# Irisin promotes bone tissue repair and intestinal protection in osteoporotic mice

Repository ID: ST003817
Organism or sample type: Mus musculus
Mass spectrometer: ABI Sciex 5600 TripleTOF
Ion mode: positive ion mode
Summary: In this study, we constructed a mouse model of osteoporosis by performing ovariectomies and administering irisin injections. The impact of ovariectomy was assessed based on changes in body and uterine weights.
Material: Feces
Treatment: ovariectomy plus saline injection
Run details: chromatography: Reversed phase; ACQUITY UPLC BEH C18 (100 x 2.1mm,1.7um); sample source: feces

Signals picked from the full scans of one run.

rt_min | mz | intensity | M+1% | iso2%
0.85 | 287.1243 | 2.3e6 | - | -
0.85 | 258.1094 | 2.3e6 | - | -
0.85 | 215.1394 | 2.2e6 | - | -
0.85 | 175.1444 | 2.2e6 | - | -
0.85 | 167.0818 | 2.1e6 | - | -
0.85 | 318.1301 | 2.1e6 | - | -
0.85 | 167.1182 | 2.1e6 | - | -
0.85 | 254.1250 | 2.0e6 | - | -
0.85 | 227.0431 | 2.0e6 | - | -
0.85 | 142.0863 | 2.0e6 | - | -
0.85 | 308.1456 | 2.0e6 | - | -
0.85 | 317.1348 | 1.9e6 | - | -
0.85 | 269.1137 | 1.9e6 | - | -
0.85 | 129.0661 | 1.8e6 | - | -
0.85 | 320.1456 | 1.8e6 | - | -
0.85 | 294.1012 | 1.8e6 | - | -
0.85 | 200.1032 | 1.7e6 | - | -
0.85 | 255.0981 | 1.7e6 | - | -
0.85 | 391.1718 | 1.3e6 | - | -
0.86 | 166.0535 | 1.0e7 | - | -
0.86 | 344.1344 | 5.2e6 | - | -
0.86 | 208.0642 | 3.6e6 | - | -
0.86 | 202.0713 | 2.9e6 | - | -
0.86 | 241.1299 | 2.7e6 | - | -
0.86 | 328.1065 | 2.3e6 | - | -
0.86 | 243.0384 | 1.9e6 | - | -
0.86 | 309.1299 | 1.9e6 | - | -
0.86 | 98.0605 | 1.4e6 | - | -
0.88 | 102.1282 | 6.2e6 | - | -
0.88 | 153.0410 | 4.7e6 | - | -
0.88 | 128.1072 | 2.2e6 | - | -
0.88 | 88.0399 | 2.1e6 | - | -
0.88 | 198.0878 | 2.0e6 | - | -
0.88 | 172.1083 | 1.9e6 | - | -
0.89 | 274.0692 | 1.0e7 | - | -
0.89 | 165.0548 | 1.0e7 | - | -
0.89 | 226.0690 | 1.0e7 | - | -
0.89 | 136.0758 | 7.3e6 | - | -
0.89 | 104.0533 | 7.0e6 | - | -
0.89 | 122.5372 | 5.2e6 | - | -
